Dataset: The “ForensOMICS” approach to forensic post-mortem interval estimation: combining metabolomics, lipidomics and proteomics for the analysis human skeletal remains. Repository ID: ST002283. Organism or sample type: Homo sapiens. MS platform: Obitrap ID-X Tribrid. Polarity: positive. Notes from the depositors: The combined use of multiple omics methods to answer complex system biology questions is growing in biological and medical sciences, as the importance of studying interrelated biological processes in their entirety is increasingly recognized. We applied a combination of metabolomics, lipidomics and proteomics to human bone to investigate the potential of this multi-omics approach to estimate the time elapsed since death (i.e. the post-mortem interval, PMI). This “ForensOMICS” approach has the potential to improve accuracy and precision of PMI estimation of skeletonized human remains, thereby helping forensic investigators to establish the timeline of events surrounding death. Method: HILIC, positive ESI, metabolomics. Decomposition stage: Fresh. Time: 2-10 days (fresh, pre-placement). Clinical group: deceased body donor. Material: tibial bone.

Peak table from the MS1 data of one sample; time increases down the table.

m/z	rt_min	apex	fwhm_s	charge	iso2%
471.0220	4.44	9.0e4	6	-	-
433.0939	4.44	8.7e4	5	-	-
223.0143	4.44	7.0e4	7	-	-
407.0607	4.44	6.3e4	5	-	-
300.0368	4.44	5.5e4	8	-	-
280.0592	4.44	4.8e4	4	-	-
268.1283	4.44	4.8e4	8	-	-
435.0916	4.44	4.7e4	5	-	-
611.7204	4.44	4.7e4	11	-	-
467.8020	4.44	4.6e4	23	-	-
155.0810	4.44	4.3e4	6	-	-
469.7987	4.44	4.2e4	12	-	-
221.0162	4.45	1.6e5	6	-	-
269.0017	4.45	1.1e5	8	-	-
237.0349	4.46	2.7e5	10	-	-
405.0629	4.46	9.5e4	5	-	-
183.0759	4.47	1.2e5	8	-	-
200.1024	4.48	1.5e5	8	-	-
438.2971	4.49	9.3e4	8	1	-
128.0814	4.49	6.7e4	6	-	-
271.1393	4.53	2.8e5	5	1	-
197.0915	4.53	1.1e5	5	-	-
329.1923	4.53	1.1e5	3	-	-
599.8796	4.53	9.5e4	4	-	-
467.3003	4.53	7.5e4	8	-	-
651.1196	4.53	7.1e4	3	-	-
946.1507	4.53	5.8e4	20	-	-
456.2446	4.53	5.5e4	9	-	-
203.1384	4.53	5.5e4	6	-	-
754.4724	4.53	4.8e4	14	-	-
293.1212	4.54	3.1e5	6	1	-
254.1127	4.54	2.8e5	6	-	-
535.9004	4.54	2.4e5	7	-	-
777.5420	4.54	2.3e5	20	-	-
482.3595	4.54	2.2e5	6	-	-
594.4435	4.54	2.2e5	21	-	-
548.3920	4.54	1.9e5	6	-	-
607.0932	4.54	1.7e5	2	3	-
537.6752	4.54	1.7e5	11	3	-
552.3501	4.54	1.5e5	16	-	-
734.5196	4.54	1.4e5	20	2	-
665.9191	4.54	1.4e5	20	-	-
682.9975	4.54	1.4e5	3	-	-
756.5321	4.54	1.2e5	17	-	-
558.4160	4.54	1.2e5	12	-	-
534.3857	4.54	1.1e5	2	-	-
143.0810	4.54	1.1e5	5	-	-
582.0354	4.54	1.1e5	5	3	-
316.1970	4.54	1.0e5	5	-	-
549.0602	4.54	1.0e5	4	-	-
494.3221	4.54	9.4e4	10	-	-
182.0894	4.54	9.2e4	5	-	-
566.4259	4.54	9.1e4	5	-	-
329.1809	4.54	9.0e4	6	-	-
611.0516	4.54	8.2e4	3	-	-
102.1273	4.54	7.6e4	3	-	-
880.6129	4.54	6.9e4	19	-	-
371.2272	4.54	6.9e4	16	-	-
424.3627	4.54	6.8e4	14	-	-
848.5128	4.54	6.4e4	6	-	-
302.1953	4.54	6.2e4	7	-	-
351.1633	4.54	6.2e4	7	-	-
863.5342	4.54	6.1e4	5	-	-
342.2127	4.54	6.1e4	3	-	-
169.0966	4.54	6.0e4	6	-	-
837.0875	4.54	5.9e4	14	-	-
170.0806	4.54	5.9e4	8	-	-
597.0447	4.54	5.8e4	4	-	-
550.9189	4.54	5.4e4	5	-	-
277.1903	4.54	5.1e4	7	-	-
253.1285	4.54	4.9e4	6	-	-
198.1230	4.54	4.8e4	3	-	-
305.3023	4.54	4.7e4	4	-	-
240.1515	4.54	4.7e4	3	-	-
640.4019	4.54	4.6e4	9	3	-
556.4403	4.55	5.5e4	14	-	-
482.3233	4.55	4.4e4	6	-	-
181.1441	4.56	1.2e5	5	-	-
464.6331	4.57	4.6e4	18	-	-
262.2004	4.57	4.4e4	3	-	-
201.1591	4.58	4.2e4	6	-	-
195.1598	4.59	2.2e5	6	-	-
722.5078	4.59	7.8e4	14	-	-
400.2183	4.59	7.0e4	14	-	-
312.1545	4.59	5.3e4	7	-	-
672.4086	4.59	4.2e4	5	-	-
624.4538	4.62	2.3e5	4	-	-
144.1127	4.62	2.0e5	6	-	-
524.7071	4.62	1.1e5	4	-	-
244.1285	4.62	1.0e5	6	-	-
554.0578	4.62	1.0e5	6	-	-
249.1226	4.62	1.0e5	8	-	-
568.3988	4.62	9.9e4	5	-	-
511.8276	4.62	6.4e4	9	-	-
118.1222	4.62	5.9e4	5	-	-
420.4042	4.62	5.8e4	26	-	-
666.1288	4.62	5.5e4	2	-	-
945.6488	4.62	5.2e4	21	-	-
281.1212	4.62	5.1e4	5	-	-
642.1095	4.62	5.1e4	7	-	-
564.0703	4.62	5.0e4	6	-	-
430.2637	4.62	4.4e4	5	-	-
242.1492	4.63	5.9e4	7	-	-
192.1377	4.64	9.9e4	14	-	-
155.1175	4.64	8.3e4	3	-	-
422.2007	4.64	6.2e4	10	-	-
362.0882	4.64	5.9e4	5	-	-
584.4717	4.64	5.1e4	7	-	-
173.1280	4.64	4.4e4	6	-	-
501.3816	4.64	4.4e4	34	-	-
185.0915	4.64	4.3e4	5	-	-
266.1104	4.66	5.2e4	15	-	-
344.2273	4.67	3.0e5	57	1	-
608.3836	4.67	1.8e5	57	-	-
857.5963	4.67	1.8e5	7	-	-
800.0566	4.67	1.6e5	10	-	-
816.6383	4.67	1.6e5	21	-	-
992.7425	4.67	1.4e5	20	-	-
482.4041	4.67	1.3e5	21	1	-
300.2009	4.67	1.3e5	42	-	-
753.9709	4.67	1.3e5	14	-	-
905.6934	4.67	1.1e5	14	-	-
158.1170	4.67	1.1e5	5	-	-
607.7618	4.67	1.1e5	2	-	-
705.0102	4.67	9.9e4	9	-	-
397.2075	4.67	9.4e4	14	-	-
521.3340	4.67	8.7e4	6	-	-
700.5550	4.67	8.7e4	16	-	-
134.1171	4.67	8.5e4	6	-	-
841.5201	4.67	8.4e4	5	-	-
127.0861	4.67	7.7e4	17	-	-
554.3915	4.67	7.1e4	3	-	-
408.3677	4.67	6.8e4	9	-	-
655.0777	4.67	6.6e4	2	-	-
585.3339	4.67	6.2e4	6	-	-
377.3258	4.67	6.2e4	9	-	-
644.4073	4.67	5.7e4	40	-	-
159.0759	4.67	5.6e4	6	-	-
779.0466	4.67	5.6e4	13	-	-
732.4587	4.67	5.5e4	11	-	-
181.0577	4.67	5.5e4	8	-	-
864.0363	4.67	5.3e4	19	-	-
533.8404	4.67	4.5e4	9	-	-
380.3367	4.67	4.4e4	38	-	-
173.4613	4.68	1.2e5	8	-	-
965.7147	4.68	4.8e4	42	-	-
379.1608	4.68	4.3e4	23	-	-
598.0837	4.69	6.3e4	3	3	-
238.0790	4.70	2.6e5	6	-	-
948.7165	4.70	2.0e5	30	-	-
283.1743	4.70	2.0e5	65	-	-
879.6092	4.70	1.6e5	8	-	-
814.5737	4.70	1.6e5	11	-	-
727.0234	4.70	1.3e5	12	-	-
638.9704	4.70	1.2e5	3	-	-
343.1603	4.70	1.1e5	5	-	-
583.0742	4.70	1.1e5	3	-	-
836.5866	4.70	1.1e5	34	-	-
640.5341	4.70	9.2e4	26	-	-
688.4329	4.70	8.7e4	9	-	-
565.3592	4.70	8.1e4	6	-	-
339.1656	4.70	7.6e4	25	-	-
888.1085	4.70	7.2e4	3	-	-
555.8537	4.70	7.2e4	5	-	-
512.4142	4.70	7.0e4	20	-	-
842.0223	4.70	6.8e4	5	-	-
285.1547	4.70	6.5e4	6	-	-
151.0609	4.70	6.4e4	6	-	-
572.9319	4.70	6.4e4	4	-	-
468.3884	4.70	6.3e4	22	-	-
128.9503	4.70	5.4e4	19	-	-
356.1918	4.70	5.4e4	9	-	-
716.4350	4.70	4.9e4	18	-	-
110.0708	4.70	4.4e4	5	-	-
543.3383	4.70	4.3e4	3	2	-
328.2319	4.70	4.3e4	11	-	-
666.1294	4.70	4.2e4	8	-	-
216.0971	4.71	9.8e4	6	-	-
377.1428	4.71	9.4e4	6	-	-
365.1428	4.71	8.1e4	6	-	-
199.0707	4.72	7.8e4	5	-	-
430.2286	4.72	4.4e4	10	-	-
355.1605	4.73	2.1e5	6	1	-
640.7371	4.73	4.3e4	5	-	-
454.2918	4.73	4.2e4	9	-	-
371.1921	4.74	5.0e4	11	-	-
414.3209	4.74	4.9e4	11	-	-
225.0951	4.76	4.3e4	4	-	-
270.1440	4.77	9.1e4	12	-	-
363.1651	4.77	7.0e4	8	-	-
329.1922	4.77	6.6e4	5	-	-
316.1969	4.77	5.3e4	5	-	-
170.0918	4.77	5.0e4	10	-	-
514.2259	4.78	5.2e4	6	-	-
271.1392	4.79	1.4e5	6	-	-
226.1179	4.79	1.3e5	5	-	-
183.0758	4.79	1.2e5	6	-	-
468.3071	4.79	5.9e4	7	-	-
287.2321	4.79	4.7e4	6	-	-
611.7206	4.79	4.3e4	15	-	-
